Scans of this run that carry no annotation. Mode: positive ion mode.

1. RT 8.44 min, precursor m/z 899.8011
mass             rel. int. [%]
=================================
88.1142          2
184.0714         7
264.2695         2
614.6234         3
632.6270         8
650.6237         2
714.6066         2
714.6381         7
714.6683         2
720.6777         2
794.6813         26
812.6905         16
816.6760         2
823.6923         2
839.6745         12
840.5753         1
841.7136         63
899.7906         100

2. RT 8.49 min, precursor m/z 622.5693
mass             rel. int. [%]
=================================
252.2684         3
264.2676         42
266.2843         1
282.2787         5
292.2976         1
339.2882         15
340.3599         1
574.5891         2
586.5886         10
604.5990         100

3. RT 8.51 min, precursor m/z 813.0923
mass             rel. int. [%]
=================================
184.0728         5
252.2688         2
264.2678         27
282.2791         3
368.3886         1
602.6206         2
614.6214         11
616.6407         2
632.6313         44
650.6415         7
794.6823         100
795.6846         7

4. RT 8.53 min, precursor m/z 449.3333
mass             rel. int. [%]
=================================
59.0626          73
368.3302         6
428.8430         14
449.3355         100

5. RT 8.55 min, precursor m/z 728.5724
mass             rel. int. [%]
=================================
135.1161         2
264.2700         2
292.3047         3
305.2830         6
337.2841         5
339.2892         100
390.2751         52
462.2921         11
569.5012         2
587.5390         28
613.5096         4
669.4667         2
710.5318         3
710.5468         14
726.2283         6

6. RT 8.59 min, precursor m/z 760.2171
mass             rel. int. [%]
=================================
184.0726         50
221.0857         2
281.0523         5
282.0494         4
283.0451         4
341.0125         3
357.0651         2
431.0874         3
505.1054         6
760.2225         100

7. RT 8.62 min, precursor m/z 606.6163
mass             rel. int. [%]
=================================
266.2830         17
284.2922         4
340.3563         7
588.6035         22
604.6346         1
606.6096         100

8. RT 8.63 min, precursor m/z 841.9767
mass             rel. int. [%]
=================================
184.0730         100
658.5636         4
658.6422         5
660.6601         5
661.6631         40
678.6807         9
679.6768         63
782.5695         4
782.6242         16
815.7031         3
816.7011         5
823.6871         3
823.7324         5
837.6743         6
838.6847         10
839.0084         3
839.6959         8

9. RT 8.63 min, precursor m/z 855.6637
mass             rel. int. [%]
=================================
184.0728         9
504.3406         1
661.6002         1
683.5914         3
713.6331         2
713.6588         2
714.6420         45
780.6191         2
796.5825         2
807.5879         5
817.7199         2
818.7028         1
837.6798         2
839.6608         1
839.7021         1
844.6728         58
845.6784         2
855.6713         100

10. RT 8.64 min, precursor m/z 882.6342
mass             rel. int. [%]
=================================
162.9560         1
184.0732         2
320.3329         1
661.6191         1
672.6697         1
684.6570         5
686.6797         1
702.6757         5
823.5554         10
864.7223         14
870.6970         1
871.6940         2
879.7984         1
882.6385         100

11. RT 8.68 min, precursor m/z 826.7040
mass             rel. int. [%]
=================================
184.0720         2
252.2697         1
264.2682         14
278.2845         1
282.2790         2
616.6401         1
628.6348         12
646.6478         38
664.6601         5
685.6132         3
766.5068         1
808.6976         100
826.7036         82

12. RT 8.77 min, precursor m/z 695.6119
mass             rel. int. [%]
=================================
264.2389         2
395.3148         5
396.3206         7
397.3301         33
398.3346         45
407.3208         3
408.3212         8
410.3308         2
421.3298         38
422.3343         60
424.3504         3
575.5002         17
576.5048         100
580.5365         37
590.5155         13
604.5352         4
677.6512         4
678.5768         3

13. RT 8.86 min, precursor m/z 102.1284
mass             rel. int. [%]
=================================
57.0728          1
58.0679          4
60.0476          92
60.0840          25
61.0676          1
72.0835          1
74.0980          3
84.0815          2
102.1284         100

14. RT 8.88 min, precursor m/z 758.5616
mass             rel. int. [%]
=================================
184.0712         12
339.2923         5
367.3174         3
369.3393         3
392.2933         2
395.3439         2
411.3465         2
420.3263         3
437.3524         4
437.3785         2
461.3655         5
485.3714         1
573.4766         3
599.5049         3
617.5822         3
741.5733         2
741.6083         4
758.5721         100

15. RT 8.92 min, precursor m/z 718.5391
mass             rel. int. [%]
=================================
184.0709         11
185.0737         1
265.2539         1
282.2784         31
282.3176         1
283.2797         4
310.3130         4
339.2859         27
411.3372         2
577.5062         31
603.5302         65
603.5789         1
700.5293         2
701.5140         8
701.6221         4
718.5446         100

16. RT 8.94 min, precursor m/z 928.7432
mass             rel. int. [%]
=================================
184.0729         6
825.5672         2
868.6044         16
870.6907         100
928.7469         34

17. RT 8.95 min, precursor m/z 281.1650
mass             rel. int. [%]
=================================
65.0420          1
121.0250         4
122.0320         2
123.0322         3
149.0222         60
150.0258         75
150.8904         1
151.0287         100
151.0604         1
151.8353         1
205.0900         3
206.0878         7
207.0907         16
281.1657         24

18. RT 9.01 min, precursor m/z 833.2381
mass             rel. int. [%]
=================================
184.0731         10
221.0848         2
267.2545         1
281.0454         2
341.0122         1
341.0293         1
355.0679         7
356.0679         4
429.0950         2
430.0808         2
689.6375         14
690.6406         15
691.6476         100
691.7135         1
692.6537         14
830.6905         2
831.0078         1
833.2392         54

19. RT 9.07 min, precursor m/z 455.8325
mass             rel. int. [%]
=================================
86.0957          2
163.0147         3
321.2106         100
339.2169         3
407.2926         2
407.3172         18
455.8278         34

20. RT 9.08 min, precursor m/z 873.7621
mass             rel. int. [%]
=================================
125.0002         7
184.0729         100
185.0753         38
609.4648         5
870.9246         27

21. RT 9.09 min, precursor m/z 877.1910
mass             rel. int. [%]
=================================
184.0733         97
185.0749         39
186.0773         30
577.5111         19
603.5361         8
691.6458         35
692.6404         10
841.7394         10
858.6919         43
859.6940         30
859.7348         9
872.6989         16
872.7330         13
873.7139         100
873.8918         9
873.9305         7
874.6901         9
877.1913         46

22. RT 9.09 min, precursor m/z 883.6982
mass             rel. int. [%]
=================================
184.0720         8
689.6422         1
711.6194         6
835.6109         10
872.7061         100
873.7108         5
883.6964         28

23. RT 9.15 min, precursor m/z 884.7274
mass             rel. int. [%]
=================================
184.0728         39
504.3450         2
711.6234         5
712.6275         5
713.6311         2
835.6133         7
836.6178         10
837.6229         4
872.7065         61
873.7102         100
874.7117         52
881.8749         2

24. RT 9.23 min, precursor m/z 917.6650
mass             rel. int. [%]
=================================
599.5021         10
600.5044         18
601.5166         8
602.5213         18
603.5402         2
604.5366         4
617.5075         1
618.5170         3
859.6941         14
864.7498         3
881.7617         2
882.7592         100
900.7659         10

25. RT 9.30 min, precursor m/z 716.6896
mass             rel. int. [%]
=================================
59.0622          21
184.0787         1
265.2507         3
325.2789         2
339.2886         6
378.2749         2
392.2869         2
432.3084         2
575.4973         4
601.5127         11
601.5348         2
606.5733         1
609.2424         1
699.4974         3
716.6934         100

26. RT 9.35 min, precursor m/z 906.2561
mass             rel. int. [%]
=================================
221.0868         2
281.0529         2
295.1021         1
341.0179         3
355.0710         8
400.9805         1
415.0311         1
429.0876         14
603.5164         1
606.4788         1
847.6505         1
847.6973         2
847.7310         1
870.7564         4
871.7401         1
894.6940         1
895.6938         2
906.2531         100

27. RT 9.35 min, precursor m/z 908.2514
mass             rel. int. [%]
=================================
221.0857         2
281.0520         2
355.0647         4
356.0710         2
357.0550         1
357.0735         2
429.0956         4
430.0891         3
431.0836         3
725.6290         1
835.6253         2
849.6143         2
861.6381         2
862.6516         1
894.6872         15
895.6880         11
905.3866         1
908.2576         100

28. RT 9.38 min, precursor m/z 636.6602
mass             rel. int. [%]
=================================
268.2995         15
286.3103         3
301.1468         1
337.2718         1
339.2925         1
368.3849         5
601.5353         1
618.5632         1
618.6025         1
618.6543         17
619.6168         1
619.6456         2
636.6580         100

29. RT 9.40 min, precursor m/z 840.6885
mass             rel. int. [%]
=================================
184.0728         2
543.4350         2
545.4586         2
549.4852         21
551.5035         22
566.4980         2
569.4427         2
573.4711         2
655.5630         4
763.5186         3
781.5964         2
782.5721         2
805.7377         2
822.7165         3
823.6726         4
823.7141         2
823.7437         2
840.6981         100

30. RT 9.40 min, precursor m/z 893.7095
mass             rel. int. [%]
=================================
575.5032         11
576.5042         21
577.5186         4
578.5200         9
594.5126         1
601.5170         5
602.5220         13
603.5344         5
604.5373         11
620.5298         1
710.6083         1
834.6031         2
840.7499         2
858.7592         26
876.7677         9
893.7119         100

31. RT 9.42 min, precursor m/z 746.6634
mass             rel. int. [%]
=================================
184.0727         58
269.2264         6
287.2431         14
339.2867         5
341.3148         3
361.2645         5
425.3942         37
605.5451         100
631.5740         10
711.6014         5
711.6355         4
711.6514         3
729.6192         16
729.6469         10
744.2315         7

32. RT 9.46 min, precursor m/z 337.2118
mass             rel. int. [%]
=================================
59.0629          100
254.1464         1
279.0936         2
337.2112         36

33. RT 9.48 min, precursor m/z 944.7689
mass             rel. int. [%]
=================================
184.0736         5
599.5085         1
601.5186         2
627.5358         2
629.5612         1
761.6307         2
885.6471         2
886.7222         100
909.7919         11
944.7708         81

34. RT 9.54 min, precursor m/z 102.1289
mass             rel. int. [%]
=================================
57.0724          2
58.0677          6
60.0476          93
60.0838          28
72.0828          1
74.0971          4
84.0807          2
102.1278         100

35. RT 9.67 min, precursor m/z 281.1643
mass             rel. int. [%]
=================================
93.0358          2
121.0278         3
122.0305         2
123.0331         3
149.0227         55
150.0262         75
151.0282         100
205.0850         3
206.0913         6
207.0908         17
281.1640         18

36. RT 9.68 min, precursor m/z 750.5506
mass             rel. int. [%]
=================================
88.1119          5
339.2909         4
361.2756         1
390.2734         1
451.4117         6
609.5353         2
635.6069         1
707.4926         4
709.3874         1
715.6567         16
733.6795         2
748.2739         1
750.5449         100

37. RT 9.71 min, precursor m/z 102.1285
mass             rel. int. [%]
=================================
57.0733          2
58.0684          6
60.0475          100
60.0834          23
61.0675          2
74.0987          4
84.0827          2
102.1277         76

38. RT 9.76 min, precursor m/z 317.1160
mass             rel. int. [%]
=================================
256.9650         10
317.1140         100

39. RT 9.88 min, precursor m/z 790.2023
mass             rel. int. [%]
=================================
124.9996         2
184.0734         42
185.0750         11
186.0762         1
264.2656         2
573.4675         2
605.5502         100
610.5887         5

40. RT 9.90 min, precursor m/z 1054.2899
mass             rel. int. [%]
=================================
221.0813         4
281.0490         5
295.0972         2
355.0683         11
415.0246         1
429.0886         4
503.1076         6
577.1158         3
617.5919         1
635.6152         1
1030.9102        3
1030.9579        2
1035.8549        2
1035.9032        10
1035.9471        2
1037.2439        2
1037.2985        2
1054.2897        100

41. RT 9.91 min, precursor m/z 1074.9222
mass             rel. int. [%]
=================================
264.2671         5
427.3013         2
612.6035         7
628.6001         1
630.6138         16
648.6211         3
1056.9091        100
1074.9163        58

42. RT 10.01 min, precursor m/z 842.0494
mass             rel. int. [%]
=================================
124.9973         6
166.0615         6
184.0735         100
547.4764         8
554.5092         4
599.4889         12
599.5252         9
823.6920         14
824.7759         3

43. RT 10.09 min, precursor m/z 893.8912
mass             rel. int. [%]
=================================
88.1123          100
89.1170          21
324.1024         18
549.4835         53
576.5090         19
578.4965         29
594.5201         25
619.5276         28
825.6702         22
825.7143         32
828.6591         21
828.6852         28
834.5979         29
858.6953         19
858.7247         24
876.7071         32
876.7929         33
893.8804         52

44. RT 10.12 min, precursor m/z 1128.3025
mass             rel. int. [%]
=================================
207.0285         1
221.0796         1
281.0482         3
295.1063         2
341.0193         2
355.0680         8
415.0291         1
429.0833         9
503.1036         4
577.1281         1
632.6310         1
1109.9465        9
1110.9362        2
1110.9844        1
1111.2794        2
1111.3191        1
1124.7048        1
1128.2983        100

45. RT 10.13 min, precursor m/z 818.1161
mass             rel. int. [%]
=================================
124.9990         3
184.0726         100
185.0777         15
186.0726         9
519.4438         4
523.4709         3
547.4606         7
547.4813         3
551.4845         5
573.4825         3
573.5061         3
575.5089         6
633.5628         6
633.5853         32
760.5892         5
799.6887         5
799.8284         5

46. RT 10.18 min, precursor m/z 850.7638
mass             rel. int. [%]
=================================
548.4745         2
549.4752         5
550.4825         10
551.4876         14
552.4954         12
553.4975         7
574.4880         3
575.4896         9
576.4970         16
577.5033         19
578.5107         15
579.5122         11
602.5211         1
603.5238         3
604.5240         4
605.5283         3
833.7368         5
850.7634         100

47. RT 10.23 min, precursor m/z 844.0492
mass             rel. int. [%]
=================================
86.0978          2
184.0717         100
545.4537         2
545.4652         4
547.4738         6
573.4823         6
575.5373         4
587.4987         11
587.5217         8
601.5238         5
659.5837         5
659.6118         10
689.6172         7
689.6617         4
842.2563         3

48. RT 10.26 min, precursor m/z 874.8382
mass             rel. int. [%]
=================================
261.2216         4
263.2360         5
573.4860         17
574.4905         48
575.4979         88
576.5049         90
577.5089         100
578.5206         33
579.5241         34
599.5032         23
600.5057         77
601.5097         96
602.5209         26
603.5259         40
689.6418         10
839.7372         13
857.7476         86
871.9835         6

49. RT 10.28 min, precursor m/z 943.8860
mass             rel. int. [%]
=================================
88.1128          100
89.1157          10
601.5141         3

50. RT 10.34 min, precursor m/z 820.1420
mass             rel. int. [%]
=================================
184.0670         4
184.0782         12
185.0746         7
313.2765         7
521.4545         42
522.4611         16
523.4670         20
523.4760         27
547.4652         100
548.4547         10
548.4662         16
549.4863         48
551.4977         19
575.5044         57
634.5643         10
634.6008         10
635.5869         14
820.1498         4

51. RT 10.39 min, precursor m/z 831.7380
mass             rel. int. [%]
=================================
184.0732         2
239.2417         1
245.2248         1
263.2353         1
313.2705         3
339.2922         1
501.4458         1
549.4825         18
551.5002         25
575.4995         52
575.5514         1
577.5152         18
603.5312         5
690.6005         1
690.6479         6
813.7192         5
813.7497         1
831.7321         100

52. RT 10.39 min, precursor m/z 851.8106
mass             rel. int. [%]
=================================
264.2389         1
549.4822         5
550.4880         17
551.4927         33
552.5008         40
553.5073         35
554.5103         24
575.4995         12
576.5045         51
577.5084         100
578.5117         93
579.5226         25
580.5267         21
604.5380         2
605.5340         5
606.5440         5
834.7471         5
849.0526         3

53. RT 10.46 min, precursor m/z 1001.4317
mass             rel. int. [%]
=================================
102.1276         23
119.0292         5
575.5017         4
577.5255         9
599.4952         12
601.5145         20
602.5507         5
603.5295         19
627.5167         4
655.5559         4
656.5781         6
701.5957         7
702.6016         6
728.6127         5
883.7665         14
900.7661         4
984.8574         4
1001.4316        100

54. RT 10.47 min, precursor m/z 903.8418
mass             rel. int. [%]
=================================
264.2392         2
265.2487         3
340.2915         3
577.5085         3
578.5173         3
600.5038         6
601.5137         27
602.5193         70
603.5231         100
604.5284         97
605.5388         65
606.5420         52
629.5402         4
630.5449         4
868.7691         6
885.7746         3
886.7815         48
900.9211         5

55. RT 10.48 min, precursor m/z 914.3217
mass             rel. int. [%]
=================================
591.5327         1
592.5340         2
601.5180         4
603.5250         1
604.5367         1
608.8601         2
609.8638         26
610.8708         31
611.8766         23
612.8821         13
613.8896         5
614.8964         1
615.5315         5
617.5468         4
626.5211         1
897.7782         2
914.3251         100

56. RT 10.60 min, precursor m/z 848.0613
mass             rel. int. [%]
=================================
184.0719         43
548.4709         19
548.4956         16
549.4825         30
549.5019         24
550.4825         19
550.5029         18
573.5096         17
574.4849         50
574.5100         29
575.4943         100
576.5090         58
577.5324         14
602.5220         23
661.5988         22
662.6201         51
760.5795         15
830.7338         14

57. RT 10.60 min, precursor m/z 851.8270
mass             rel. int. [%]
=================================
239.2365         2
240.2395         1
265.2520         2
313.2727         1
549.4854         4
550.4904         7
551.5009         44
552.5037         63
576.6775         1
577.5159         71
578.5193         100
579.5309         2
580.5338         5
605.5471         1
606.5496         3
834.7560         4
849.0683         2

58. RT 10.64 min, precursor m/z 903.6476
mass             rel. int. [%]
=================================
265.2516         6
339.2885         5
575.5011         4
576.5048         6
577.5167         4
578.5202         5
601.5154         30
602.5190         29
603.5294         100
604.5338         80
605.5488         29
606.1510         5
606.5470         27
629.5490         6
630.5512         11
868.7795         3
886.7896         29
900.9346         5

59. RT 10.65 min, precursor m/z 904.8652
mass             rel. int. [%]
=================================
265.2514         5
266.2556         4
576.5055         5
577.5105         5
578.5203         4
579.5238         4
601.5168         13
602.5199         36
603.5277         67
604.5337         100
605.5374         95
606.5515         34
607.5520         33
630.5517         7
631.5546         9
869.7827         4
887.7932         33
901.9330         5

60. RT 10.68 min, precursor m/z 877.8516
mass             rel. int. [%]
=================================
239.2355         1
263.2382         2
265.2512         2
266.2547         1
313.2736         1
339.2886         1
575.5011         26
576.5045         45
577.5154         68
578.5184         100
579.5317         20
580.5356         35
603.5317         54
604.5351         93
605.5449         4
606.5485         8
860.7719         9
874.9904         4

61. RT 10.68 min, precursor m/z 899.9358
mass             rel. int. [%]
=================================
184.0719         9
578.5271         4
599.5017         33
600.5006         82
601.5164         53
602.5197         100
603.5352         11
604.5326         11
626.5118         5
882.7603         54

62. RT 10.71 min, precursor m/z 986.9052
mass             rel. int. [%]
=================================
88.1130          6
102.1286         10
591.5300         1
704.5969         1
986.9013         100

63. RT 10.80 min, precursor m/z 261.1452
mass             rel. int. [%]
=================================
88.1136          15
98.9743          100
99.9873          5
141.0083         6
156.9904         6
160.0281         26
201.0635         29

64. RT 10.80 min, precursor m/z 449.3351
mass             rel. int. [%]
=================================
59.0620          60
102.1276         4
368.3381         18
449.3313         100

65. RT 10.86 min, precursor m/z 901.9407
mass             rel. int. [%]
=================================
184.0729         11
600.4953         2
601.5147         51
602.5193         100
603.5289         29
604.5345         55
884.7763         19

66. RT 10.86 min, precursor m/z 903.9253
mass             rel. int. [%]
=================================
265.2526         1
339.2883         1
576.5029         1
578.5159         1
601.5110         5
602.5184         14
603.5308         58
604.5339         100
605.5459         12
606.5473         10
630.5535         2
886.7815         8

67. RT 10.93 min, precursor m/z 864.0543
mass             rel. int. [%]
=================================
563.5360         56
564.5393         100
565.5409         2
566.5496         3
576.5013         3
577.5163         11
578.5170         19
579.5204         1
589.5545         33
590.5559         74
591.5631         2
592.5371         1
592.5732         3
603.5380         3
604.5356         9
605.5367         2
606.5370         2
846.7955         26

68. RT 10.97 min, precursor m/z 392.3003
mass             rel. int. [%]
=================================
57.0731          2
71.0870          3
113.1322         3
114.1342         2
121.0285         2
122.0333         1
149.0232         100
150.0265         46
167.0332         12
168.0362         7
262.1526         2
279.1596         5
280.1626         9

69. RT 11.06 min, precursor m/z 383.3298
mass             rel. int. [%]
=================================
95.0845          1
102.1292         2
104.9933         2
301.1410         100
383.3305         91

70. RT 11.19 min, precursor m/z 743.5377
mass             rel. int. [%]
=================================
155.0140         2
287.2329         5
341.3053         13
342.3095         4
627.5261         12
628.5284         100
645.4802         1
726.4769         10
726.4896         1
726.5237         18
743.5427         81

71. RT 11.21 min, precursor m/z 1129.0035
mass             rel. int. [%]
=================================
573.4855         4
573.5052         2
575.5005         11
577.4931         2
577.5245         7
599.5052         6
601.5191         3
603.5355         6
829.7221         6
829.7751         1
829.7957         1
831.7079         1
831.7433         2
837.7180         1
855.7381         22
857.7504         2
1111.9711        2
1129.0031        100

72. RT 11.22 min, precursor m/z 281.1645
mass             rel. int. [%]
=================================
65.0431          1
93.0378          1
121.0295         4
122.0318         3
123.0327         3
149.0227         56
150.0261         78
151.0282         100
205.0843         3
206.0891         5
207.0907         18
281.1651         25

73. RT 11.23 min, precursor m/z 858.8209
mass             rel. int. [%]
=================================
184.0706         73
504.3442         5
535.5339         4
559.5408         60
561.4825         6
561.5565         100
563.5727         7
585.5477         9
587.4936         7
587.5608         9
587.5906         10
673.6018         17
717.6655         9
763.5047         5
771.4996         5
840.7283         4
841.8012         15
855.9230         5

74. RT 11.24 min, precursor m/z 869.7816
mass             rel. int. [%]
=================================
184.0757         1
207.9934         1
580.5360         1
581.5336         2
582.5641         1
587.5142         1
662.6140         1
684.5948         1
793.6708         1
811.5955         1
811.6237         1
811.6791         1
869.7881         100

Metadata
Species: Mus musculus
Study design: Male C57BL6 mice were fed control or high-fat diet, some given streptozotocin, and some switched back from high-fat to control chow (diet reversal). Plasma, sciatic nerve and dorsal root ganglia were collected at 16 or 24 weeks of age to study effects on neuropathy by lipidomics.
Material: sciatic nerve
Time: 16 weeks of age
Strain: C57BL/6
Treatment: high-fat diet
Title: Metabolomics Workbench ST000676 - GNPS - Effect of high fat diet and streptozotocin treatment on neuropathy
